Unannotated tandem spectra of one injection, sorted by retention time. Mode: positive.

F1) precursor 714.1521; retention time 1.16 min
317.1152  31
521.1411  106
531.2426  49
547.2194  143
568.3323  66
590.3190  124
594.1684  117
606.2987  378
610.1472  120
612.1842  53
616.1854  38
626.1509  65
638.2808  30
656.1687  999
672.1440  656
690.1453  34
698.1831  337
714.1558  414

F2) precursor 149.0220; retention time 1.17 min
65.0406  263
80.0250  37
121.0273  267
149.0227  999

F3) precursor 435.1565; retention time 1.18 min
198.9939  48
211.1067  99
267.1726  125
301.1414  999
435.1501  159

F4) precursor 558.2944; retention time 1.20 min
146.9810  30
162.9542  42
337.2747  96
359.2539  24
483.2483  266
499.2208  177
525.1796  23
526.2928  33
532.2768  29
542.3203  755
542.4273  15
556.5093  16
558.2938  999

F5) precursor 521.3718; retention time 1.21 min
124.9993  47
184.0735  999
185.0760  244
337.2745  22
503.3331  71

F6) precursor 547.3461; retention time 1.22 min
124.9988  58
184.0728  922
185.0760  284
186.0770  77
187.0798  21
503.3392  75
521.3419  999
529.3409  37
547.3484  613

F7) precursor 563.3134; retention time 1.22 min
104.1072  38
184.0729  343
185.0780  131
186.0781  102
187.0801  34
240.0971  43
521.3434  677
526.3251  41
529.3307  69
529.3689  27
547.3499  999
550.3378  28

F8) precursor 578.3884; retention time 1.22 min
124.9993  30
184.0728  506
185.0759  79
520.3391  321
551.3317  135
568.3378  21
569.3430  999
578.3941  38

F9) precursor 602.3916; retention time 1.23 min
184.0730  324
502.3341  21
507.2430  21
520.3407  189
526.3287  52
544.3400  999
551.3406  37
569.3421  219
602.3892  76

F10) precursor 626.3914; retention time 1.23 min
104.1081  28
184.0734  348
520.3423  65
526.3273  68
544.3398  999
550.3320  47
568.3395  765
569.3420  85
602.3419  46
602.3916  73
626.3923  67

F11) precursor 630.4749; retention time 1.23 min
133.0856  30
184.0728  191
459.2829  105
507.2224  31
520.3354  32
544.3404  480
550.3267  128
563.3183  27
566.3050  61
568.3398  999
569.3352  20
602.3848  26
602.4111  23
613.4640  31
626.3275  122
626.3897  134
630.4781  312

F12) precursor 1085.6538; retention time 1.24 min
184.0727  35
520.3388  129
542.3206  60
544.3389  142
566.3209  64
1063.6709  999
1085.6558  720

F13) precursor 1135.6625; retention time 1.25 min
507.2468  46
542.3227  32
566.3190  156
567.3196  18
568.3401  113
590.3212  36
616.1769  25
1087.6692  153
1109.4913  18
1109.6538  868
1110.6609  40
1135.6700  999

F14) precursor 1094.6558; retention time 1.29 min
124.9994  31
184.0733  469
544.3358  24
550.3287  202
558.2941  27
568.3399  999
569.3431  231
582.2947  31
1063.6685  46
1087.6670  34
1094.6562  392

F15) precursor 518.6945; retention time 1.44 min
86.0973  28
146.9813  289
313.2740  444
335.2567  20
361.2748  54
459.2488  999
460.2536  37
484.2831  31
502.2930  207
516.6680  27

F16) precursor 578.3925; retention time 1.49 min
104.1077  22
146.9809  20
184.0726  350
313.2731  42
451.1637  25
459.2462  121
502.3282  64
518.3201  446
520.3383  999
526.3281  101
544.3398  873
561.2737  25

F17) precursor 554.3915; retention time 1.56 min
184.0725  302
478.3279  55
496.3391  999
528.3428  51
546.3547  429
554.3935  74

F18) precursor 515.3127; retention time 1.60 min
104.1074  100
184.0727  113
185.0766  58
186.0762  64
187.0815  20
313.2736  36
449.1929  35
478.2603  42
478.3293  120
479.3351  27
480.3332  57
481.3380  118
496.3361  20
498.3458  260
499.3478  999

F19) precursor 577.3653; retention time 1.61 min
133.0854  17
177.1112  23
283.1703  11
371.2277  217
498.3492  27
515.3120  17
522.3561  20
539.4173  33
556.4393  532
577.3706  999

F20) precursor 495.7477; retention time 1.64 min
86.0975  49
104.1077  222
124.9995  67
184.0734  999
258.1100  27
313.2737  74
419.2545  26
478.3289  403

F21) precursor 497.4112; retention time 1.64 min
86.0975  43
104.1077  197
105.1107  72
124.9995  75
184.0733  999
185.0761  317
258.1102  23
314.2771  60
420.2591  27
479.3331  504
495.7548  50

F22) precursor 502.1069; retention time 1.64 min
124.9994  121
184.0733  999
185.0764  306
313.2719  33
314.2775  101
420.2626  29
443.2744  29
479.3336  244
497.3423  430

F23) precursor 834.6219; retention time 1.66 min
133.0859  29
177.1119  20
387.2853  9
528.3080  21
533.3455  409
635.3846  109
817.5829  10
831.9371  8
834.6151  999

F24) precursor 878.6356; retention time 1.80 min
133.0854  24
177.1105  21
591.3562  141
679.4122  41
773.5656  22
790.5870  999
878.6368  507

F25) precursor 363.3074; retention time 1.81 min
89.0624  52
116.0815  39
133.0840  179
173.0049  96
185.1754  25
189.1241  113
195.1245  163
322.2364  33
322.2766  999
322.3048  98

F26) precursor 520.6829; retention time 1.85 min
104.1072  64
124.9991  49
184.0729  999
461.2525  80
475.2126  29
492.3447  80
502.3277  113
510.3549  993

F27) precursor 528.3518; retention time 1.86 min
104.1068  96
161.0163  28
179.0284  51
184.0726  139
289.2705  30
339.2877  87
345.2967  36
387.2850  37
425.2650  102
461.2535  50
469.2898  999
475.2146  30
487.2004  123
502.3273  68
504.3438  42
510.3533  78
520.3374  833
522.3575  35

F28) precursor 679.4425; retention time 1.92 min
133.0855  12
177.1123  14
415.2514  10
459.2809  126
619.1851  20
641.4824  20
658.5106  491
679.4396  999

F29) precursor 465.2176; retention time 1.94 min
119.0862  136
149.0493  62
165.0288  186
183.0423  159
197.0744  138
220.1233  295
223.1456  80
229.0020  397
235.1478  999
237.1608  336
259.0125  93
299.1189  56
313.1387  82
331.1443  557
379.1071  101
435.1683  907
435.3274  55
465.2181  274

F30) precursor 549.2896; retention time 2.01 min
59.0621  88
104.1071  174
105.1104  45
119.0855  80
124.9994  53
133.0849  56
177.1124  46
184.0724  914
185.0761  200
327.2014  501
489.2371  59
490.2417  374
509.4035  97
526.4312  999
531.3611  401
532.2773  347
547.6204  39

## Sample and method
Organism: Mus musculus
Preparation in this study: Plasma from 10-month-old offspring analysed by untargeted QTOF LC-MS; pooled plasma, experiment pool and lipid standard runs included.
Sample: treatment: maternal control diet plus BPA; time: 10 months; material: plasma
Study: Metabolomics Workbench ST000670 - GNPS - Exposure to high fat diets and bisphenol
